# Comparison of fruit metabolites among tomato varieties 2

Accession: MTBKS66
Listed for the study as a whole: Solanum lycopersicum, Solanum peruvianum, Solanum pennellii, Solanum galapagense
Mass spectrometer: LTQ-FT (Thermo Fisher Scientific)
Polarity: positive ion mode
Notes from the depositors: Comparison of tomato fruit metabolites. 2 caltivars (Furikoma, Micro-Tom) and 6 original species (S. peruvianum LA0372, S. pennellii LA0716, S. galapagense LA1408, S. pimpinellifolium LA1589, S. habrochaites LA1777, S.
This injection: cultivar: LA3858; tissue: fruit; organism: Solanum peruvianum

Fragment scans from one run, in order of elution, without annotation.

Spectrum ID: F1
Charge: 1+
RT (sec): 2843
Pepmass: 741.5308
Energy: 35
m/z | RelativeIntensity
---: | ---:
599.6019 | 19
600.4380 | 100
$$$$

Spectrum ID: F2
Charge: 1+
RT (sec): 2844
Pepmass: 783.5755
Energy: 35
m/z | RelativeIntensity
---: | ---:
367.4310 | 27
381.3436 | 11
429.3687 | 6
456.9965 | 5
465.4036 | 12
496.7259 | 11
499.9691 | 9
501.2596 | 10
502.3389 | 96
503.3242 | 45
520.4637 | 100
521.2947 | 11
591.5988 | 11
599.3024 | 9
600.6098 | 12
607.2064 | 4
612.3443 | 12
625.5571 | 11
647.1702 | 3
$$$$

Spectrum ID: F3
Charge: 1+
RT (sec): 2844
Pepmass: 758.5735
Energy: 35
m/z | RelativeIntensity
---: | ---:
249.0803 | 15
263.2139 | 10
270.0778 | 11
278.8734 | 8
280.9730 | 33
381.1334 | 23
400.2527 | 14
442.2733 | 10
448.1151 | 7
478.4073 | 55
493.7285 | 11
496.0223 | 64
502.3032 | 100
503.1019 | 7
520.5255 | 8
535.8846 | 23
553.4120 | 48
575.0942 | 26
600.3102 | 10
616.0787 | 11
617.4756 | 7
635.0552 | 18
698.3925 | 27
699.6701 | 23
702.4336 | 12
720.6144 | 14
722.8148 | 18
723.5177 | 12
$$$$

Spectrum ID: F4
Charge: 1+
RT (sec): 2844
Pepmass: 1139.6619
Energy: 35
m/z | RelativeIntensity
---: | ---:
879.4064 | 1
914.5403 | 1
1010.5625 | 5
1053.6233 | 3
1081.5732 | 100
1082.6243 | 3
1111.5819 | 3
1121.5795 | 40
1122.6266 | 1
$$$$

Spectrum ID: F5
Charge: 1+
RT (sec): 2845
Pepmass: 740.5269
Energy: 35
m/z | RelativeIntensity
---: | ---:
599.4149 | 100
$$$$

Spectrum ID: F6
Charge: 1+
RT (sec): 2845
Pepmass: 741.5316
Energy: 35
m/z | RelativeIntensity
---: | ---:
599.5523 | 28
600.5052 | 100
$$$$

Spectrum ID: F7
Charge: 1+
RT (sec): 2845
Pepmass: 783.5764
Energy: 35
m/z | RelativeIntensity
---: | ---:
399.2380 | 7
426.3928 | 5
440.3965 | 4
472.8279 | 8
502.4321 | 100
503.5814 | 77
504.3904 | 12
505.4634 | 2
520.3914 | 17
521.4169 | 34
523.6337 | 8
553.8586 | 11
571.2925 | 10
585.3666 | 9
599.5186 | 5
671.2092 | 3
685.7319 | 5
737.6406 | 3
765.3245 | 14
$$$$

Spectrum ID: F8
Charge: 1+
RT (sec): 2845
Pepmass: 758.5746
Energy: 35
m/z | RelativeIntensity
---: | ---:
266.9914 | 3
281.1451 | 41
313.2422 | 3
341.1177 | 8
415.1112 | 10
429.2920 | 4
453.0778 | 10
468.2769 | 5
478.4415 | 48
479.2727 | 15
484.4380 | 4
496.3439 | 21
502.4433 | 100
568.2833 | 4
573.5750 | 7
583.2170 | 11
596.8411 | 14
610.5946 | 4
617.5336 | 29
636.1362 | 24
659.7454 | 5
686.2556 | 12
700.9745 | 6
721.8289 | 15
732.6545 | 10
736.0800 | 12
739.4229 | 5
742.3702 | 6
$$$$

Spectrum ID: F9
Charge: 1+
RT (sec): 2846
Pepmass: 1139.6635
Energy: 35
m/z | RelativeIntensity
---: | ---:
879.4324 | 1
914.4333 | 1
1010.4532 | 5
1053.5474 | 3
1081.5756 | 100
1082.5991 | 3
1111.5427 | 3
1121.5439 | 42
1122.5352 | 1
$$$$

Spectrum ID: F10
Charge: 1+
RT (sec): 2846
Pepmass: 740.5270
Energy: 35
m/z | RelativeIntensity
---: | ---:
599.3529 | 100
$$$$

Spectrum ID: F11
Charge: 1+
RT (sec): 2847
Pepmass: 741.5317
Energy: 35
m/z | RelativeIntensity
---: | ---:
599.8555 | 36
600.4620 | 100
$$$$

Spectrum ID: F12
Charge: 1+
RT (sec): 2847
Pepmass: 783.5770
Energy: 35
m/z | RelativeIntensity
---: | ---:
302.2185 | 9
380.0898 | 10
381.3400 | 15
441.3340 | 22
499.3046 | 5
502.3461 | 100
503.4386 | 58
520.3498 | 93
521.3453 | 32
522.2838 | 7
600.4897 | 4
601.5836 | 8
635.8078 | 7
638.4543 | 4
709.0023 | 10
736.2823 | 8
738.9736 | 6
765.1751 | 13
$$$$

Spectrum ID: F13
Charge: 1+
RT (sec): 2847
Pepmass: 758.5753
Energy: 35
m/z | RelativeIntensity
---: | ---:
281.1700 | 16
325.0842 | 3
341.1882 | 9
354.7820 | 8
357.4088 | 4
358.9097 | 3
405.4596 | 6
419.0449 | 4
422.1874 | 5
437.4125 | 9
449.1478 | 5
478.3394 | 30
491.4922 | 10
496.4517 | 100
497.5729 | 10
502.2097 | 24
515.3239 | 10
569.1540 | 22
573.5237 | 14
575.5931 | 9
592.6692 | 8
625.1415 | 4
637.1949 | 8
698.7200 | 6
722.2976 | 5
735.3914 | 5
740.3815 | 10
749.4471 | 6
$$$$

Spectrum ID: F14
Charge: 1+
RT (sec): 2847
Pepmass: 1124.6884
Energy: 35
m/z | RelativeIntensity
---: | ---:
863.4432 | 2
864.4160 | 2
898.5077 | 1
899.5175 | 1
949.7079 | 1
994.5907 | 3
995.6107 | 7
1037.7051 | 2
1038.6375 | 3
1062.7045 | 1
1065.6459 | 47
1066.5852 | 100
1067.6801 | 2
1095.5789 | 1
1096.5193 | 3
1105.6434 | 10
1106.6039 | 24
1107.5935 | 1
$$$$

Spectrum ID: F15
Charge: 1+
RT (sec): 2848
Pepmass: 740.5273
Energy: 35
m/z | RelativeIntensity
---: | ---:
599.3948 | 100
$$$$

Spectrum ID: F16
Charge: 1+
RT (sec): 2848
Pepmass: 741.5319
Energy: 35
m/z | RelativeIntensity
---: | ---:
599.5724 | 31
600.4512 | 100
$$$$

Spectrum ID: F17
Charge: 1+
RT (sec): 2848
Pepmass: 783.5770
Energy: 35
m/z | RelativeIntensity
---: | ---:
325.0907 | 11
396.2435 | 11
443.2673 | 16
448.2625 | 37
458.3278 | 9
501.3746 | 11
502.2768 | 100
503.0399 | 83
503.6905 | 17
520.2943 | 71
521.3726 | 54
557.5820 | 14
610.4537 | 14
724.2909 | 11
737.9319 | 10
739.5856 | 11
757.1618 | 33
763.9497 | 30
765.3415 | 29
780.6619 | 19
$$$$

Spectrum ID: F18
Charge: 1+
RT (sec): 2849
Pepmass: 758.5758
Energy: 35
m/z | RelativeIntensity
---: | ---:
281.2249 | 48
283.8391 | 22
307.3230 | 8
324.9413 | 9
393.2081 | 9
429.0535 | 11
441.2721 | 11
453.3967 | 12
473.0715 | 8
478.3025 | 54
496.4957 | 15
500.5271 | 13
502.5367 | 100
505.0607 | 8
521.1317 | 12
547.6463 | 11
558.6331 | 48
575.4848 | 11
599.3530 | 26
614.6745 | 9
617.5266 | 11
645.5349 | 15
680.6287 | 16
682.1362 | 10
702.4974 | 10
722.2839 | 8
740.7897 | 10
744.2338 | 8
$$$$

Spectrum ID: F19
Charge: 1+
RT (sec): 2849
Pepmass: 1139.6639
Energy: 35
m/z | RelativeIntensity
---: | ---:
914.4946 | 1
1010.5564 | 4
1053.5623 | 2
1081.5823 | 100
1082.5737 | 3
1111.5814 | 2
1121.5624 | 38
1122.5940 | 1
$$$$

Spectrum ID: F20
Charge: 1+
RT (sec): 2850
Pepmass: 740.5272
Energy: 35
m/z | RelativeIntensity
---: | ---:
599.3907 | 100
$$$$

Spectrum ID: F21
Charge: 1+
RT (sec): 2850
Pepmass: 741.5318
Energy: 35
m/z | RelativeIntensity
---: | ---:
600.3878 | 100
$$$$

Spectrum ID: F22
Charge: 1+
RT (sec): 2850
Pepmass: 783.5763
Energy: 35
m/z | RelativeIntensity
---: | ---:
258.0474 | 24
448.5391 | 18
467.3197 | 26
502.4012 | 100
503.3011 | 49
520.4434 | 3
521.3854 | 35
522.1432 | 13
541.1734 | 5
599.5617 | 11
600.5516 | 14
601.2905 | 13
603.0364 | 21
737.1260 | 17
739.4349 | 6
$$$$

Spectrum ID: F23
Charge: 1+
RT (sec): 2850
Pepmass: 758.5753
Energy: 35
m/z | RelativeIntensity
---: | ---:
233.8132 | 9
281.1862 | 98
341.0883 | 9
343.1713 | 11
422.1765 | 25
444.9271 | 7
446.3881 | 7
478.3373 | 100
480.2266 | 11
496.3797 | 68
500.4678 | 10
502.3854 | 65
503.0339 | 21
504.5584 | 24
514.2580 | 26
519.0964 | 25
529.3171 | 11
535.6221 | 13
553.9147 | 22
573.2722 | 17
575.5268 | 11
581.6911 | 13
617.4415 | 20
646.1298 | 9
699.3951 | 29
702.2889 | 5
722.3322 | 24
740.2482 | 15
$$$$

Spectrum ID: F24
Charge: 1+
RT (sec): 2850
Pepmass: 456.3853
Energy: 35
m/z | RelativeIntensity
---: | ---:
136.1590 | 9
138.1267 | 100
161.1741 | 5
175.1136 | 7
220.2279 | 6
234.2801 | 5
245.1671 | 5
248.2286 | 7
262.1771 | 6
276.3265 | 9
290.3064 | 16
304.2264 | 11
316.2653 | 7
318.2267 | 12
319.2278 | 13
330.2339 | 13
332.3102 | 12
344.2519 | 11
346.4124 | 15
350.3917 | 5
358.3418 | 11
360.3960 | 14
372.4005 | 14
374.3611 | 20
386.2531 | 9
400.4113 | 11
438.5096 | 9
439.4713 | 32
$$$$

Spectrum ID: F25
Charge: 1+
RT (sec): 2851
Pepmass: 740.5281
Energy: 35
m/z | RelativeIntensity
---: | ---:
599.4078 | 100
$$$$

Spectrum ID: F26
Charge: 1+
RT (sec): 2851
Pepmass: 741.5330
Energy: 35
m/z | RelativeIntensity
---: | ---:
599.5653 | 11
600.4620 | 100
$$$$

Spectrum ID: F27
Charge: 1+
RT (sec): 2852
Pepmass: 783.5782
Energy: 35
m/z | RelativeIntensity
---: | ---:
243.2895 | 17
346.3323 | 4
439.3154 | 22
443.1177 | 11
501.2109 | 4
502.2584 | 81
503.4460 | 100
520.2670 | 68
521.3043 | 35
599.5091 | 9
600.7175 | 54
615.1458 | 15
641.9305 | 32
645.5762 | 10
669.4355 | 15
763.5864 | 18
$$$$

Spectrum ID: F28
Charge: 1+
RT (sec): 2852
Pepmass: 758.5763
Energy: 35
m/z | RelativeIntensity
---: | ---:
249.2365 | 13
251.3146 | 5
281.1676 | 73
327.1836 | 9
339.2884 | 13
340.9698 | 11
354.9869 | 7
365.3427 | 12
415.1713 | 27
453.3929 | 12
478.2624 | 23
479.4180 | 5
490.1463 | 7
496.3721 | 42
502.3283 | 100
503.3874 | 16
532.0264 | 8
546.5058 | 9
552.5435 | 12
558.1469 | 6
575.5089 | 11
586.3111 | 13
599.2802 | 4
617.4407 | 81
660.6951 | 6
684.6392 | 18
740.3433 | 23
741.8261 | 9
$$$$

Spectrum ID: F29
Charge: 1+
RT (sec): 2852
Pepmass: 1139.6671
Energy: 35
m/z | RelativeIntensity
---: | ---:
879.5098 | 1
914.5526 | 2
1010.5568 | 3
1053.4998 | 3
1081.5396 | 100
1082.5107 | 3
1111.6483 | 2
1121.5815 | 38
1122.5953 | 1
$$$$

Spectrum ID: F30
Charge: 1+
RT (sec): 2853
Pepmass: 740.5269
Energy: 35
m/z | RelativeIntensity
---: | ---:
599.3641 | 100
$$$$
